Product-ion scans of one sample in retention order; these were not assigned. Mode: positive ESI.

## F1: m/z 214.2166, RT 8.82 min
| m/z | rel. int. |
|---|---|
| 81.0701 | 127 |
| 83.0857 | 68 |
| 85.1014 | 33 |
| 90.9036 | 7 |
| 95.0492 | 15 |
| 95.0857 | 171 |
| 97.1012 | 74 |
| 109.1013 | 85 |
| 123.1169 | 44 |
| 131.9300 | 14 |
| 141.0007 | 36 |
| 149.9407 | 53 |
| 150.0148 | 8 |
| 158.0275 | 24 |
| 196.2058 | 51 |
| 197.1913 | 9 |
| 214.2169 | 999 |

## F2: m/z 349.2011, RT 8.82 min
| m/z | rel. int. |
|---|---|
| 95.0856 | 244 |
| 97.1013 | 182 |
| 107.0856 | 274 |
| 145.1012 | 194 |
| 157.1015 | 178 |
| 163.1118 | 194 |
| 171.1174 | 234 |
| 173.0968 | 283 |
| 175.1115 | 228 |
| 183.1165 | 289 |
| 185.1324 | 199 |
| 187.1117 | 220 |
| 193.0862 | 581 |
| 197.1324 | 322 |
| 201.0910 | 184 |
| 203.1066 | 477 |
| 211.1482 | 413 |
| 217.1223 | 200 |
| 219.1022 | 747 |
| 221.1175 | 458 |
| 225.1639 | 187 |
| 229.1225 | 377 |
| 247.0974 | 374 |
| 257.1537 | 999 |
| 261.1490 | 392 |
| 265.1062 | 356 |
| 269.1885 | 266 |
| 271.1691 | 187 |
| 275.1641 | 413 |
| 276.1721 | 234 |
| 285.1844 | 679 |
| 295.1685 | 182 |
| 303.1936 | 397 |
| 313.1795 | 563 |
| 331.1905 | 756 |
| 349.2013 | 956 |

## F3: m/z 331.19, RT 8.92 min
| m/z | rel. int. |
|---|---|
| 81.0703 | 37 |
| 95.0856 | 50 |
| 107.0855 | 43 |
| 109.1013 | 389 |
| 111.1168 | 474 |
| 119.0855 | 35 |
| 127.1121 | 30 |
| 133.1008 | 30 |
| 145.1009 | 84 |
| 157.1012 | 89 |
| 159.0807 | 298 |
| 159.1168 | 32 |
| 169.1008 | 93 |
| 171.0799 | 130 |
| 171.1160 | 84 |
| 173.0962 | 97 |
| 183.1170 | 85 |
| 185.0954 | 147 |
| 195.1166 | 40 |
| 197.1324 | 48 |
| 203.0704 | 143 |
| 211.1109 | 45 |
| 211.1472 | 30 |
| 213.1265 | 47 |
| 217.1224 | 42 |
| 225.1636 | 131 |
| 229.1218 | 48 |
| 267.1761 | 141 |
| 269.1903 | 217 |
| 271.1692 | 93 |
| 285.1520 | 43 |
| 285.1841 | 202 |
| 295.1674 | 98 |
| 313.1448 | 45 |
| 313.1797 | 389 |
| 331.1888 | 999 |

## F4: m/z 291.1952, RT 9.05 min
| m/z | rel. int. |
|---|---|
| 95.0493 | 38 |
| 95.0856 | 46 |
| 107.0867 | 43 |
| 119.0856 | 55 |
| 133.1013 | 86 |
| 149.0960 | 38 |
| 157.1014 | 42 |
| 161.1324 | 38 |
| 171.1168 | 68 |
| 173.1327 | 36 |
| 175.1122 | 139 |
| 177.1287 | 30 |
| 185.1324 | 34 |
| 189.1277 | 38 |
| 199.1115 | 34 |
| 203.1433 | 114 |
| 211.1486 | 76 |
| 213.1642 | 116 |
| 215.1434 | 52 |
| 217.1233 | 33 |
| 227.1797 | 40 |
| 229.1592 | 139 |
| 231.1402 | 60 |
| 231.1745 | 309 |
| 255.1747 | 145 |
| 273.1850 | 999 |
| 291.1950 | 405 |

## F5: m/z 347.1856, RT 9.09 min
| m/z | rel. int. |
|---|---|
| 81.0701 | 41 |
| 109.1014 | 68 |
| 119.0859 | 89 |
| 121.1013 | 39 |
| 135.0808 | 39 |
| 147.1171 | 43 |
| 157.1019 | 111 |
| 159.1172 | 338 |
| 171.1170 | 152 |
| 173.1332 | 93 |
| 183.1172 | 349 |
| 185.0969 | 152 |
| 185.1331 | 107 |
| 187.1120 | 164 |
| 195.1177 | 39 |
| 197.1330 | 74 |
| 199.1117 | 150 |
| 211.1481 | 70 |
| 213.1276 | 130 |
| 213.1646 | 105 |
| 215.1440 | 66 |
| 227.1799 | 68 |
| 231.1020 | 168 |
| 237.1651 | 108 |
| 239.1797 | 207 |
| 241.1585 | 51 |
| 255.1745 | 584 |
| 257.1905 | 160 |
| 265.1578 | 73 |
| 283.1692 | 376 |
| 285.1861 | 41 |
| 301.1793 | 527 |
| 311.1635 | 68 |
| 329.1750 | 135 |
| 329.2126 | 66 |
| 347.1864 | 999 |

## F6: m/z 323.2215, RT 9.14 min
| m/z | rel. int. |
|---|---|
| 79.0545 | 196 |
| 81.0701 | 323 |
| 85.0650 | 110 |
| 91.0543 | 385 |
| 93.0700 | 376 |
| 95.0857 | 245 |
| 99.0806 | 67 |
| 105.0700 | 346 |
| 107.0855 | 280 |
| 109.1012 | 175 |
| 117.0700 | 102 |
| 119.0856 | 326 |
| 121.1013 | 595 |
| 131.0860 | 305 |
| 133.1013 | 999 |
| 135.1170 | 398 |
| 143.0857 | 116 |
| 145.1015 | 335 |
| 147.1171 | 685 |
| 149.0963 | 178 |
| 157.1015 | 259 |
| 159.1171 | 172 |
| 161.1327 | 63 |
| 171.1167 | 404 |
| 173.1325 | 114 |
| 185.1327 | 176 |
| 189.1641 | 188 |
| 203.1429 | 112 |
| 203.1801 | 219 |
| 213.1642 | 846 |
| 231.1745 | 909 |
| 249.1853 | 149 |
| 259.1684 | 128 |
| 305.1770 | 67 |
| 305.2111 | 189 |
| 323.2216 | 576 |

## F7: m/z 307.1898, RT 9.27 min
| m/z | rel. int. |
|---|---|
| 81.0701 | 39 |
| 83.0857 | 38 |
| 95.0855 | 38 |
| 107.0857 | 44 |
| 109.1012 | 43 |
| 119.0856 | 51 |
| 121.1013 | 52 |
| 123.0807 | 63 |
| 123.1170 | 103 |
| 133.1015 | 78 |
| 135.0805 | 51 |
| 145.1016 | 41 |
| 147.1172 | 47 |
| 149.0600 | 57 |
| 149.0966 | 60 |
| 159.1173 | 44 |
| 163.1118 | 38 |
| 167.0705 | 53 |
| 173.1328 | 56 |
| 177.1277 | 54 |
| 179.0707 | 60 |
| 187.1119 | 53 |
| 187.1484 | 43 |
| 189.1277 | 56 |
| 191.1066 | 49 |
| 201.1651 | 29 |
| 229.1587 | 48 |
| 231.1385 | 124 |
| 243.1751 | 97 |
| 247.1691 | 46 |
| 249.1481 | 81 |
| 261.1847 | 131 |
| 271.1689 | 95 |
| 289.1458 | 29 |
| 289.1796 | 250 |
| 307.1899 | 999 |

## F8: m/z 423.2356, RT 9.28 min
| m/z | rel. int. |
|---|---|
| 81.0701 | 7 |
| 88.9906 | 7 |
| 109.1012 | 31 |
| 123.0797 | 7 |
| 141.0905 | 7 |
| 171.1181 | 8 |
| 173.1169 | 10 |
| 185.1335 | 9 |
| 195.0994 | 164 |
| 201.1116 | 8 |
| 229.1439 | 46 |
| 251.1255 | 152 |
| 423.2360 | 999 |

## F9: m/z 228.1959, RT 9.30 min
| m/z | rel. int. |
|---|---|
| 79.0543 | 43 |
| 81.0701 | 369 |
| 83.0857 | 387 |
| 85.0650 | 35 |
| 91.0541 | 63 |
| 93.0699 | 111 |
| 95.0856 | 999 |
| 97.0649 | 88 |
| 97.1013 | 253 |
| 99.0805 | 32 |
| 105.0701 | 63 |
| 107.0857 | 86 |
| 109.1013 | 647 |
| 111.0805 | 101 |
| 111.1171 | 58 |
| 119.0856 | 182 |
| 121.1012 | 57 |
| 123.0807 | 52 |
| 123.1168 | 73 |
| 129.0911 | 37 |
| 133.1013 | 220 |
| 135.1167 | 63 |
| 137.0963 | 94 |
| 147.1170 | 129 |
| 149.1325 | 87 |
| 151.1120 | 46 |
| 151.1485 | 118 |
| 163.9403 | 88 |
| 175.1483 | 703 |
| 181.9509 | 43 |
| 186.9565 | 33 |
| 193.1588 | 275 |
| 210.1858 | 42 |
| 211.1692 | 90 |
| 228.1967 | 135 |

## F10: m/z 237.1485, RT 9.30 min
| m/z | rel. int. |
|---|---|
| 83.0857 | 75 |
| 85.0286 | 110 |
| 95.0854 | 33 |
| 113.0234 | 999 |
| 121.1013 | 161 |
| 125.1325 | 133 |
| 137.0600 | 47 |
| 173.1328 | 73 |
| 201.1277 | 41 |
| 219.1383 | 120 |
| 237.1483 | 194 |

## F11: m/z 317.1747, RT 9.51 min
| m/z | rel. int. |
|---|---|
| 81.0702 | 63 |
| 83.0495 | 58 |
| 95.0856 | 64 |
| 105.0699 | 238 |
| 107.0859 | 117 |
| 109.1014 | 65 |
| 119.0855 | 71 |
| 121.1014 | 118 |
| 133.1016 | 61 |
| 143.0343 | 176 |
| 145.1014 | 135 |
| 157.1017 | 119 |
| 159.1176 | 121 |
| 161.1329 | 57 |
| 171.1170 | 130 |
| 173.1332 | 56 |
| 175.1121 | 57 |
| 175.1486 | 65 |
| 183.1170 | 56 |
| 185.1337 | 64 |
| 199.1489 | 55 |
| 201.1276 | 62 |
| 217.1234 | 56 |
| 225.1280 | 55 |
| 225.1640 | 119 |
| 227.1800 | 55 |
| 229.1597 | 67 |
| 243.1743 | 148 |
| 253.1586 | 72 |
| 253.1944 | 70 |
| 271.1693 | 374 |
| 271.2058 | 191 |
| 281.1544 | 70 |
| 299.1635 | 313 |
| 299.2003 | 221 |
| 317.1744 | 999 |

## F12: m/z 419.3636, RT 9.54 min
| m/z | rel. int. |
|---|---|
| 81.0702 | 53 |
| 91.0542 | 52 |
| 95.0856 | 68 |
| 105.0700 | 749 |
| 109.1011 | 53 |
| 117.0700 | 315 |
| 122.0966 | 68 |
| 131.0857 | 369 |
| 143.0860 | 57 |
| 145.1014 | 159 |
| 157.1012 | 49 |
| 171.1170 | 44 |
| 173.1325 | 56 |
| 187.1478 | 50 |
| 201.1636 | 47 |
| 355.3001 | 134 |
| 367.3000 | 50 |
| 384.3269 | 999 |
| 401.3537 | 284 |
| 419.3645 | 80 |

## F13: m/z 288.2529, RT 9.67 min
| m/z | rel. int. |
|---|---|
| 88.0759 | 504 |
| 106.0864 | 999 |
| 227.2010 | 230 |
| 270.2434 | 36 |
| 288.2509 | 160 |

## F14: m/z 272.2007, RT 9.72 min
| m/z | rel. int. |
|---|---|
| 158.0964 | 11 |
| 172.1120 | 11 |
| 174.1280 | 216 |
| 197.1329 | 11 |
| 199.1358 | 146 |
| 200.1433 | 13 |
| 214.1593 | 318 |
| 215.1673 | 67 |
| 272.2009 | 999 |

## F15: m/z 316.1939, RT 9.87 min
| m/z | rel. int. |
|---|---|
| 93.0701 | 41 |
| 102.0916 | 61 |
| 113.0423 | 42 |
| 127.0578 | 101 |
| 135.1170 | 86 |
| 157.1048 | 77 |
| 169.1048 | 999 |
| 181.1230 | 35 |
| 186.1314 | 259 |
| 215.1105 | 868 |
| 232.1370 | 426 |
| 270.1888 | 117 |
| 316.1933 | 34 |

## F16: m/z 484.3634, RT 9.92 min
| m/z | rel. int. |
|---|---|
| 81.0702 | 79 |
| 97.1013 | 42 |
| 107.0859 | 62 |
| 109.1011 | 89 |
| 123.1169 | 36 |
| 125.0962 | 81 |
| 127.1116 | 38 |
| 128.1435 | 69 |
| 135.1167 | 44 |
| 153.0909 | 68 |
| 154.1228 | 315 |
| 169.1225 | 121 |
| 170.1177 | 999 |
| 172.1334 | 440 |
| 188.1275 | 37 |
| 279.2319 | 257 |
| 296.2571 | 34 |
| 297.2415 | 119 |
| 306.2070 | 45 |
| 324.2176 | 125 |
| 342.2271 | 34 |
| 466.3549 | 143 |
| 484.3647 | 35 |

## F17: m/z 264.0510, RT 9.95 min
| m/z | rel. int. |
|---|---|
| 97.0649 | 112 |
| 152.0709 | 237 |
| 167.9939 | 999 |
| 264.0510 | 373 |

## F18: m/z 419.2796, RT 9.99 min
| m/z | rel. int. |
|---|---|
| 83.0130 | 22 |
| 95.0492 | 14 |
| 97.1014 | 38 |
| 107.0856 | 14 |
| 109.1012 | 15 |
| 113.0597 | 24 |
| 123.0807 | 15 |
| 125.0963 | 44 |
| 135.0809 | 16 |
| 137.0962 | 39 |
| 139.1119 | 18 |
| 151.1120 | 26 |
| 153.1278 | 22 |
| 180.1145 | 28 |
| 181.1226 | 338 |
| 191.1068 | 25 |
| 209.1176 | 459 |
| 211.1699 | 18 |
| 221.1545 | 28 |
| 265.1435 | 22 |
| 321.1696 | 73 |
| 401.2290 | 27 |
| 419.2804 | 999 |

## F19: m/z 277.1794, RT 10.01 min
| m/z | rel. int. |
|---|---|
| 147.0442 | 767 |
| 165.0548 | 999 |
| 203.1068 | 201 |
| 221.1176 | 485 |
| 259.1696 | 57 |

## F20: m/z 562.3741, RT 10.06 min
| m/z | rel. int. |
|---|---|
| 86.0965 | 43 |
| 104.1071 | 999 |
| 132.1021 | 228 |
| 178.1076 | 62 |
| 562.3750 | 729 |

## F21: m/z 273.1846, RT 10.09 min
| m/z | rel. int. |
|---|---|
| 81.0702 | 49 |
| 82.0743 | 28 |
| 82.0898 | 34 |
| 85.0286 | 342 |
| 95.0855 | 60 |
| 105.0699 | 71 |
| 107.0856 | 49 |
| 119.0859 | 142 |
| 121.1016 | 144 |
| 133.1016 | 138 |
| 135.1176 | 34 |
| 147.1172 | 164 |
| 149.0961 | 49 |
| 151.0758 | 77 |
| 157.1018 | 130 |
| 159.1172 | 147 |
| 161.1333 | 54 |
| 171.1170 | 156 |
| 173.1322 | 43 |
| 185.1328 | 41 |
| 187.1483 | 208 |
| 189.1265 | 44 |
| 189.1635 | 297 |
| 195.1176 | 39 |
| 197.1317 | 37 |
| 201.1283 | 36 |
| 213.1280 | 76 |
| 213.1649 | 74 |
| 215.1423 | 45 |
| 217.1236 | 42 |
| 227.1798 | 45 |
| 230.2487 | 164 |
| 255.1745 | 141 |
| 273.1855 | 999 |

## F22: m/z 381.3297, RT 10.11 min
| m/z | rel. int. |
|---|---|
| 95.0851 | 5 |
| 105.0704 | 6 |
| 113.0168 | 6 |
| 129.0480 | 135 |
| 131.0273 | 25 |
| 145.0430 | 179 |
| 147.0220 | 10 |
| 316.7558 | 6 |
| 332.9382 | 6 |
| 347.2879 | 20 |
| 363.3181 | 71 |
| 365.3009 | 35 |
| 381.3300 | 999 |

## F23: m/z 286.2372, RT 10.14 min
| m/z | rel. int. |
|---|---|
| 128.1072 | 464 |
| 156.1022 | 999 |
| 174.1128 | 123 |
| 286.2377 | 70 |

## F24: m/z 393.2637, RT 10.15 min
| m/z | rel. int. |
|---|---|
| 97.0651 | 106 |
| 107.0855 | 31 |
| 109.1013 | 340 |
| 113.0599 | 130 |
| 125.0603 | 32 |
| 125.0960 | 32 |
| 137.0963 | 999 |
| 153.0914 | 409 |
| 155.1070 | 147 |
| 183.1384 | 328 |
| 193.1227 | 188 |
| 211.1331 | 202 |
| 307.1907 | 36 |
| 393.2631 | 88 |

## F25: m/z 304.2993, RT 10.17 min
| m/z | rel. int. |
|---|---|
| 91.0543 | 403 |
| 212.2376 | 246 |
| 304.2997 | 999 |

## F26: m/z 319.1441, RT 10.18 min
| m/z | rel. int. |
|---|---|
| 81.0700 | 47 |
| 95.0858 | 129 |
| 105.0703 | 48 |
| 106.0649 | 44 |
| 107.0732 | 45 |
| 107.0858 | 118 |
| 108.0809 | 118 |
| 109.1014 | 121 |
| 118.0652 | 126 |
| 119.0855 | 48 |
| 123.1171 | 58 |
| 131.0855 | 44 |
| 132.0810 | 39 |
| 133.1014 | 60 |
| 147.1168 | 45 |
| 161.1324 | 49 |
| 171.1180 | 54 |
| 173.0972 | 48 |
| 175.1127 | 37 |
| 175.1480 | 55 |
| 184.0761 | 344 |
| 187.1475 | 38 |
| 202.0873 | 59 |
| 212.0710 | 942 |
| 213.0789 | 71 |
| 217.1222 | 41 |
| 255.2101 | 41 |
| 259.1712 | 42 |
| 273.2209 | 48 |
| 291.1497 | 125 |
| 301.1335 | 293 |
| 301.1797 | 66 |
| 301.2122 | 216 |
| 302.1405 | 172 |
| 304.1200 | 71 |
| 319.1445 | 999 |

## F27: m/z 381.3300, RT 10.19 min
| m/z | rel. int. |
|---|---|
| 119.0859 | 6 |
| 123.0805 | 5 |
| 129.0481 | 127 |
| 131.0269 | 20 |
| 145.0430 | 172 |
| 345.2740 | 5 |
| 347.2879 | 23 |
| 363.1900 | 5 |
| 363.3203 | 50 |
| 365.3007 | 43 |
| 381.3302 | 999 |

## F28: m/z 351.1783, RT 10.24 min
| m/z | rel. int. |
|---|---|
| 93.0698 | 11 |
| 107.0853 | 19 |
| 109.1012 | 14 |
| 112.1170 | 10 |
| 133.1010 | 13 |
| 137.0576 | 18 |
| 153.0914 | 15 |
| 154.1422 | 12 |
| 201.1259 | 14 |
| 279.1571 | 17 |
| 310.1844 | 26 |
| 351.1785 | 999 |

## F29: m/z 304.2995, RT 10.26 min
| m/z | rel. int. |
|---|---|
| 80.0498 | 17 |
| 91.0544 | 368 |
| 212.2376 | 245 |
| 304.2997 | 999 |

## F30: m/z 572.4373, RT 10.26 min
| m/z | rel. int. |
|---|---|
| 85.1014 | 168 |
| 87.0441 | 50 |
| 89.0599 | 999 |
| 117.0912 | 37 |
| 133.0861 | 717 |
| 141.1636 | 33 |
| 177.1125 | 236 |
| 221.1391 | 43 |
| 415.2548 | 116 |
| 555.4100 | 58 |

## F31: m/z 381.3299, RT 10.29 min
| m/z | rel. int. |
|---|---|
| 113.0168 | 9 |
| 129.0480 | 148 |
| 131.0273 | 25 |
| 145.0431 | 201 |
| 147.0227 | 16 |
| 347.2879 | 22 |
| 363.3193 | 86 |
| 365.3000 | 40 |
| 381.3303 | 999 |

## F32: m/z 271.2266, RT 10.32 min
| m/z | rel. int. |
|---|---|
| 81.0701 | 764 |
| 83.0857 | 708 |
| 85.0650 | 315 |
| 93.0701 | 227 |
| 95.0857 | 823 |
| 97.0649 | 110 |
| 97.1014 | 669 |
| 99.0806 | 917 |
| 105.0700 | 149 |
| 107.0854 | 300 |
| 109.1012 | 682 |
| 111.0806 | 101 |
| 111.1167 | 152 |
| 119.0860 | 293 |
| 121.1013 | 564 |
| 123.0806 | 90 |
| 123.1170 | 423 |
| 125.1327 | 91 |
| 133.1011 | 374 |
| 135.1169 | 391 |
| 137.1326 | 382 |
| 139.1117 | 92 |
| 147.1174 | 213 |
| 149.1330 | 145 |
| 151.1484 | 249 |
| 161.1326 | 336 |
| 171.1178 | 463 |
| 207.2106 | 142 |
| 211.1492 | 89 |
| 217.1950 | 494 |
| 225.1651 | 126 |
| 225.2219 | 132 |
| 229.1582 | 109 |
| 230.2482 | 95 |
| 235.2052 | 122 |
| 271.2303 | 999 |

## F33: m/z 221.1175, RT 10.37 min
| m/z | rel. int. |
|---|---|
| 80.9483 | 42 |
| 95.0495 | 36 |
| 119.0857 | 33 |
| 137.0601 | 144 |
| 161.0964 | 999 |
| 161.1322 | 52 |
| 165.0549 | 643 |
| 175.1119 | 299 |
| 179.1071 | 638 |
| 203.1071 | 304 |
| 221.1168 | 969 |

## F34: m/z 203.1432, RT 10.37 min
| m/z | rel. int. |
|---|---|
| 119.0857 | 25 |
| 143.0857 | 10 |
| 156.0935 | 10 |
| 157.1014 | 55 |
| 159.1169 | 10 |
| 161.0963 | 11 |
| 161.1326 | 23 |
| 170.1092 | 121 |
| 185.1327 | 300 |
| 203.1433 | 999 |

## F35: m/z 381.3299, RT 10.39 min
| m/z | rel. int. |
|---|---|
| 113.0167 | 16 |
| 129.0480 | 129 |
| 131.0275 | 29 |
| 145.0430 | 169 |
| 145.1015 | 5 |
| 147.0220 | 8 |
| 347.2884 | 23 |
| 363.3208 | 56 |
| 365.2998 | 49 |
| 381.3301 | 999 |

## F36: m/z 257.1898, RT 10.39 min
| m/z | rel. int. |
|---|---|
| 81.0702 | 46 |
| 83.0493 | 34 |
| 83.0859 | 95 |
| 93.0700 | 39 |
| 95.0856 | 115 |
| 105.0700 | 35 |
| 107.0858 | 34 |
| 109.1011 | 84 |
| 111.0802 | 43 |
| 119.0857 | 85 |
| 121.1012 | 93 |
| 123.0803 | 35 |
| 131.0857 | 109 |
| 133.1014 | 161 |
| 135.1173 | 92 |
| 140.0684 | 47 |
| 145.1015 | 137 |
| 147.1172 | 100 |
| 157.1015 | 115 |
| 159.1176 | 145 |
| 171.1173 | 228 |
| 173.0982 | 68 |
| 173.1327 | 881 |
| 183.1170 | 127 |
| 185.1322 | 82 |
| 187.1118 | 98 |
| 187.1488 | 107 |
| 188.1196 | 81 |
| 197.1322 | 39 |
| 199.1485 | 307 |
| 201.1273 | 198 |
| 215.1430 | 36 |
| 215.1796 | 217 |
| 229.1958 | 117 |
| 239.1796 | 121 |
| 257.1904 | 999 |

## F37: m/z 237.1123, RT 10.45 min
| m/z | rel. int. |
|---|---|
| 81.0704 | 167 |
| 85.0287 | 118 |
| 90.9768 | 172 |
| 93.0705 | 109 |
| 95.0860 | 122 |
| 109.1011 | 160 |
| 111.0443 | 419 |
| 111.0809 | 151 |
| 121.1011 | 252 |
| 121.1537 | 118 |
| 135.0461 | 119 |
| 135.0811 | 174 |
| 135.1172 | 168 |
| 139.0764 | 135 |
| 153.0552 | 447 |
| 163.1128 | 170 |
| 172.9769 | 188 |
| 177.0914 | 131 |
| 181.0495 | 863 |
| 184.1247 | 112 |
| 191.1071 | 553 |
| 195.1010 | 130 |
| 209.1180 | 999 |
| 219.1017 | 231 |
| 219.1388 | 138 |
| 237.1102 | 953 |

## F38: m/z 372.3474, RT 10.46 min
| m/z | rel. int. |
|---|---|
| 81.0701 | 566 |
| 83.0858 | 835 |
| 85.1014 | 165 |
| 93.0702 | 100 |
| 95.0856 | 719 |
| 97.1013 | 999 |
| 107.0858 | 130 |
| 109.1013 | 394 |
| 111.1169 | 596 |
| 119.0855 | 109 |
| 121.1014 | 242 |
| 123.1169 | 280 |
| 125.1325 | 196 |
| 133.1012 | 164 |
| 135.1169 | 223 |
| 137.0963 | 106 |
| 137.1331 | 90 |
| 139.1118 | 90 |
| 141.1272 | 87 |
| 147.1170 | 160 |
| 149.1326 | 155 |
| 155.1433 | 78 |
| 161.1329 | 83 |
| 163.1482 | 116 |
| 165.1277 | 108 |
| 175.1481 | 149 |
| 189.1635 | 126 |
| 203.1796 | 106 |
| 207.1748 | 103 |
| 283.2638 | 95 |
| 301.2879 | 249 |
| 319.3000 | 473 |
| 336.3251 | 166 |
| 337.3103 | 101 |
| 354.3372 | 273 |
| 355.3214 | 341 |

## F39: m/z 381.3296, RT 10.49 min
| m/z | rel. int. |
|---|---|
| 95.0160 | 6 |
| 113.0167 | 19 |
| 129.0480 | 122 |
| 131.0273 | 22 |
| 145.0430 | 164 |
| 147.0226 | 17 |
| 321.2043 | 7 |
| 347.2884 | 27 |
| 363.3199 | 74 |
| 365.2993 | 43 |
| 381.3303 | 999 |

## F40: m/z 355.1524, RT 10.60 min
| m/z | rel. int. |
|---|---|
| 82.9450 | 57 |
| 90.9767 | 70 |
| 95.0856 | 22 |
| 142.9386 | 267 |
| 199.1118 | 13 |
| 218.8698 | 20 |
| 225.2342 | 13 |
| 296.2944 | 18 |
| 308.9008 | 113 |
| 331.9151 | 17 |
| 337.2130 | 15 |
| 355.1522 | 999 |

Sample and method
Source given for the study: environmental samples
Acquired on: Q Exactive
Method: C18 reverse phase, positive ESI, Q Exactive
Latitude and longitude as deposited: 34.85 N, 121.50 W
Material: seawater dissolved organic matter
Extract: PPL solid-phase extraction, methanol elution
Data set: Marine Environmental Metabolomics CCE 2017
